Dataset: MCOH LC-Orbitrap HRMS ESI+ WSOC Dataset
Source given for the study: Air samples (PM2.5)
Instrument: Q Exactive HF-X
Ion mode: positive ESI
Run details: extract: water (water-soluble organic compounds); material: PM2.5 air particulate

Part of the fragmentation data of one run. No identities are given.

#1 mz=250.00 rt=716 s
53.039	33
55.054	27
59.049	33
59.061	81
65.039	46
67.054	29
69.992	74
70.029	31
71.049	25
77.041	28
79.059	47
81.077	32
91.059	94
93.074	31
95.053	42
95.090	32
101.062	31
105.071	33
107.087	40
113.034	100
115.054	49
119.085	31
121.101	31
123.080	34
128.062	28
182.056	47
200.066	64
244.093	94

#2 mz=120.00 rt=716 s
50.015	12
51.023	13
53.002	8
53.039	18
55.054	31
58.065	37
59.073	28
60.045	41
62.929	10
65.039	30
67.054	36
69.033	10
69.070	10
79.059	30
81.077	23
91.059	48
93.061	12
93.074	10
95.053	16
95.090	8
98.987	33
100.079	12
105.046	11
105.071	17
108.082	100
109.084	8
110.060	14
118.086	22

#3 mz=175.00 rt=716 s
51.023	40
53.039	37
55.054	81
65.039	70
67.054	55
69.070	32
71.049	29
77.041	30
79.059	62
81.077	80
83.093	90
91.059	100
93.074	67
95.053	56
95.090	46
98.987	92
100.115	46
105.046	32
105.071	75
107.087	61
109.065	33
109.101	32
115.054	41
119.085	59
121.101	44
133.101	32
138.993	36
147.092	34

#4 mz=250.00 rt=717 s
53.039	36
55.054	31
59.049	34
59.061	89
65.039	48
67.054	32
69.992	73
70.029	33
77.041	33
79.059	52
81.077	36
91.059	100
93.074	38
95.053	45
95.090	33
101.062	29
105.071	37
107.087	38
109.065	28
113.034	100
115.054	49
119.085	32
121.101	36
123.080	35
128.062	30
182.056	49
200.066	62
244.092	95

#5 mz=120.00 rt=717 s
50.015	13
51.023	15
53.002	8
53.039	17
55.018	8
55.054	35
58.065	37
59.073	29
60.045	50
62.929	9
65.039	34
67.054	36
69.033	12
69.070	10
79.059	35
81.077	25
91.059	50
93.061	11
93.074	11
95.053	19
95.090	8
98.987	45
100.079	12
105.046	12
105.071	21
108.082	100
110.060	15
118.086	20

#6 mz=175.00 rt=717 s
51.023	15
53.039	15
55.054	35
57.070	20
62.929	15
65.039	27
67.054	20
77.041	13
79.059	26
81.077	32
83.093	31
91.059	44
93.074	27
95.053	21
95.090	17
98.987	100
100.115	18
105.046	13
105.071	29
107.087	24
109.065	13
109.101	13
115.054	16
119.085	21
121.101	16
133.065	14
138.993	14
147.092	12

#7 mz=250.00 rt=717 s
53.039	37
55.054	28
59.049	28
59.061	81
65.039	52
67.054	31
69.992	73
70.029	32
77.041	35
79.059	50
81.077	35
91.059	100
93.074	34
95.053	43
95.090	33
105.071	37
107.087	39
109.065	26
109.101	29
113.034	98
115.054	52
119.085	33
121.101	37
123.080	32
128.062	31
182.056	48
200.066	64
244.092	95

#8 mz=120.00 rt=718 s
50.015	15
51.023	16
53.002	10
53.039	20
55.018	9
55.054	43
58.065	43
59.073	35
60.045	54
62.929	10
65.039	37
67.054	42
69.034	12
69.070	11
79.059	40
81.077	28
91.059	57
93.061	11
93.074	12
95.053	21
95.090	11
98.987	63
100.079	12
105.046	15
105.071	25
108.082	100
110.060	14
118.086	25

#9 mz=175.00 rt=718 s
51.023	8
53.039	9
55.054	19
57.070	18
62.929	8
62.963	11
65.039	16
67.054	11
69.070	7
77.041	7
79.059	13
80.981	6
81.077	17
83.093	16
91.059	20
93.074	15
95.053	10
95.090	9
98.987	100
100.115	9
105.071	16
107.087	12
109.065	7
115.054	9
119.085	11
121.101	8
133.065	10
138.993	7

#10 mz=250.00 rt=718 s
53.039	34
55.054	30
59.049	31
59.061	86
65.039	57
67.054	30
69.992	78
70.029	31
77.041	33
79.059	50
81.077	33
91.059	100
93.074	36
95.053	49
95.090	34
105.071	35
107.087	40
109.065	29
109.101	28
113.034	97
115.054	48
119.085	31
121.101	36
123.080	30
128.062	29
182.056	48
200.066	61
244.092	96

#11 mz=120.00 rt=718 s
50.015	16
51.023	18
53.039	20
55.018	9
55.054	44
58.065	44
59.073	35
60.045	57
65.039	36
67.054	42
69.033	12
69.070	11
79.059	43
81.077	30
91.059	64
93.061	12
93.074	14
95.053	22
95.090	10
98.987	84
100.079	15
105.046	17
105.071	26
108.082	100
109.084	10
110.060	16
115.054	9
118.086	27

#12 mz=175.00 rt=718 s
51.023	6
53.039	6
55.054	15
57.070	17
62.929	5
62.963	12
65.039	11
67.054	7
77.041	5
79.059	8
80.981	7
81.077	11
83.093	11
89.066	5
91.059	16
93.074	9
95.053	7
95.090	7
98.987	100
100.115	6
105.071	10
107.087	8
115.054	6
119.085	8
121.101	6
133.065	6
133.101	5
138.993	5
